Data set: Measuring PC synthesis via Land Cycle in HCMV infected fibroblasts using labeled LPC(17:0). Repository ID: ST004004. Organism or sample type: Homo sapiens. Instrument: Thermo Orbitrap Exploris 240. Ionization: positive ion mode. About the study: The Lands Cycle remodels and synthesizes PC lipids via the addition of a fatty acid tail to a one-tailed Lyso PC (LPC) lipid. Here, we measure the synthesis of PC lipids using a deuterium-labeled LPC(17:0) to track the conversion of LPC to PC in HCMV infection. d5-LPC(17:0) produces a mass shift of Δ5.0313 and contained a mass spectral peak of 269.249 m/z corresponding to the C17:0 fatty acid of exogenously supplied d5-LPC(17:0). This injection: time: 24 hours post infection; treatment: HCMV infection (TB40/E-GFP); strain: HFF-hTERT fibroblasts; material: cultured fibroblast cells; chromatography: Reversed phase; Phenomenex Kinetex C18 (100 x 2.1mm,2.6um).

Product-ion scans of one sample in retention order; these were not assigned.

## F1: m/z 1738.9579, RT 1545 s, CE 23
202.0779   100 | 497.9037   33 | 580.0626   33 | 1225.9362   34

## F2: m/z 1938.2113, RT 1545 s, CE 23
202.0780   100 | 217.2389   27 | 335.6432   26

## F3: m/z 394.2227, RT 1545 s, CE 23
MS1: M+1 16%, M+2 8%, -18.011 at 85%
63.0340   15 | 202.0776   100 | 351.6673   22 | 387.8127   18

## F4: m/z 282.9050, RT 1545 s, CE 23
57.2750   20 | 61.8389   19 | 77.5204   22 | 97.7887   21 | 100.3412   20 | 101.5761   24 | 145.0141   18 | 202.0771   100 | 254.3868   19 | 258.2370   20

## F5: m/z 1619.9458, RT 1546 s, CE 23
202.0784   100 | 214.9650   28 | 228.5092   29 | 266.2150   27 | 333.1994   30 | 382.6154   28 | 614.9377   27 | 1552.8275   26

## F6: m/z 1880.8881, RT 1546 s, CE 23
173.3939   21 | 202.0777   100 | 203.4806   22 | 231.9500   21 | 286.2699   23 | 315.4251   21 | 549.9794   25 | 735.2847   22 | 941.3134   21 | 1196.8096   22

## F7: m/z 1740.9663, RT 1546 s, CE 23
202.0780   100 | 203.0812   27 | 242.2987   24 | 247.9897   25 | 353.7986   26 | 389.0386   26 | 526.2202   27 | 746.2017   23 | 1076.6429   28 | 1204.6436   30

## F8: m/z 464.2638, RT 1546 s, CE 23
53.0254   18 | 66.0696   21 | 110.9717   18 | 202.0776   100 | 239.0922   19 | 442.0365   19

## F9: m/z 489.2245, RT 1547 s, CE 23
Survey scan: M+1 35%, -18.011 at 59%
152.0233   9 | 202.0774   40 | 256.9120   7 | 304.7985   9 | 325.0794   8 | 329.1798   11 | 489.2263   100

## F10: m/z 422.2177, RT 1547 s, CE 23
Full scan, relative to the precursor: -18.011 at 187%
202.0777   100 | 203.0843   24 | 234.8699   24 | 361.3240   21

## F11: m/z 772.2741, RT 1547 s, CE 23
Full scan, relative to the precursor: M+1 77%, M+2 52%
94.2317   18 | 111.2052   17 | 131.5412   17 | 135.7432   17 | 143.9798   20 | 177.4240   17 | 202.0781   100 | 234.6613   20 | 247.6702   22 | 442.5598   22

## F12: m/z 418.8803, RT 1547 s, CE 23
58.9039   20 | 71.9507   19 | 152.9604   19 | 202.0774   100 | 203.0840   16 | 209.2126   17 | 350.8932   21 | 386.2081   17 | 395.0076   19
